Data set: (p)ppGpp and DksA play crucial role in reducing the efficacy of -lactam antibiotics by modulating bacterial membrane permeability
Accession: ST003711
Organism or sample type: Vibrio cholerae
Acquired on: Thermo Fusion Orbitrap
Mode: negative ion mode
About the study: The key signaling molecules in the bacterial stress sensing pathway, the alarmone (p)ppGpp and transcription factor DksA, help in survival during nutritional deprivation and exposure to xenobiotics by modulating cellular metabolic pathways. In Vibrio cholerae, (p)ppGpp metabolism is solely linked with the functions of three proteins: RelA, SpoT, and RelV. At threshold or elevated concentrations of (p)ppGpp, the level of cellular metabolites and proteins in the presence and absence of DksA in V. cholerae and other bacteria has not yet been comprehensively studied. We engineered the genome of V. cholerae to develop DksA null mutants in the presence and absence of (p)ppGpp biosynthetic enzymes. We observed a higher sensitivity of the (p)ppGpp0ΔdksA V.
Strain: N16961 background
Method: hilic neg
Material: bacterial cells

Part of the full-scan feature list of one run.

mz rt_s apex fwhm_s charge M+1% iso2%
284.895 251 7.4e3 51 - - -
260.851 251 7.1e3 35 - - -
298.752 251 6.9e3 50 - - -
158.127 251 6.9e3 199 - - -
500.659 251 6.7e3 39 - - -
778.290 251 6.1e3 44 - - -
118.927 251 5.2e3 25 - - -
256.822 251 4.9e3 25 - - -
404.632 253 1.6e4 53 - - -
280.052 253 1.6e4 23 - - -
554.495 253 1.6e4 50 - - -
302.867 253 1.2e4 43 - - -
186.829 253 1.1e4 58 - - -
342.726 253 1.0e4 53 - - -
285.783 253 1.0e4 57 - - -
366.770 253 9.7e3 28 - - -
990.106 253 8.6e3 50 - - -
433.649 253 7.4e3 44 - - -
226.937 253 6.3e3 57 - - -
524.544 253 5.9e3 43 - - -
194.906 253 5.5e3 41 - - -
178.044 253 5.5e3 30 - - -
253.827 253 5.2e3 21 - - -
256.767 255 4.9e4 57 - - -
278.055 255 4.7e4 23 - - -
146.046 255 4.7e4 9 - - -
184.831 255 3.1e4 57 - - -
146.966 255 2.9e4 41 - - -
408.627 255 2.9e4 53 - - -
242.790 255 2.1e4 57 - - -
556.492 255 2.0e4 43 - - -
484.557 255 2.0e4 53 - - -
162.842 255 1.9e4 37 - - -
632.422 255 1.3e4 51 - - -
187.109 255 1.1e4 20 - - -
507.581 255 1.0e4 51 - - -
766.311 255 8.7e3 37 - - -
280.812 255 8.4e3 57 - - -
674.407 255 8.4e3 50 - - -
364.773 255 8.2e3 55 - - -
352.755 255 7.5e3 48 - - -
780.287 255 6.7e3 35 - - -
160.935 255 6.5e3 37 - - -
187.038 255 6.5e3 20 - - -
238.801 255 6.1e3 41 - - -
398.846 255 6.0e3 30 - - -
250.822 255 5.4e3 35 - - -
119.947 257 4.9e4 46 - - -
182.834 257 3.3e4 58 - - -
220.971 257 2.8e4 43 - - -
558.489 257 1.8e4 46 - - -
112.897 257 1.6e4 60 - - -
706.355 257 1.4e4 50 - - -
115.921 257 1.3e4 78 - - -
96.922 257 1.1e4 57 - - -
244.787 257 1.1e4 57 - - -
478.565 257 1.0e4 51 - - -
213.880 257 8.9e3 55 - - -
114.934 257 8.5e3 60 - - -
209.853 257 7.1e3 48 - - -
338.689 257 6.6e3 50 - - -
240.798 257 5.6e3 43 - - -
177.903 257 5.6e3 21 - - -
435.646 257 5.4e3 44 - - -
127.015 257 5.2e3 37 - - -
636.417 257 5.1e3 27 - - -
112.896 258 3.4e4 58 - - -
482.560 258 3.1e4 51 - - -
406.630 258 2.8e4 53 - - -
616.448 258 1.4e4 41 - - -
468.583 258 1.4e4 50 - - -
262.759 258 1.2e4 58 - - -
357.719 258 1.1e4 53 - - -
988.109 258 1.1e4 46 - - -
361.713 258 9.5e3 53 - - -
394.650 258 9.3e3 53 - - -
762.316 258 8.7e3 34 - - -
686.387 258 8.5e3 51 - - -
153.030 258 8.1e3 34 - - -
974.132 258 7.7e3 44 - - -
544.513 258 7.6e3 46 - - -
356.742 258 6.9e3 53 - - -
298.757 258 6.0e3 25 - - -
316.995 258 5.8e3 14 - - -
600.475 258 5.5e3 44 - - -
581.514 258 5.2e3 12 - - -
121.944 260 1.8e4 48 - - -
300.869 260 1.7e4 57 - - -
240.793 260 1.7e4 55 - - -
466.585 260 1.6e4 53 - - -
390.655 260 1.5e4 51 - - -
392.653 260 1.4e4 57 - - -
986.111 260 9.9e3 50 - - -
612.454 260 9.7e3 46 - - -
412.622 260 7.0e3 48 - - -
388.664 260 7.0e3 32 - - -
276.864 260 7.0e3 48 - - -
972.134 260 7.0e3 50 - - -
992.103 260 6.3e3 48 - - -
676.404 260 6.2e3 37 - - -
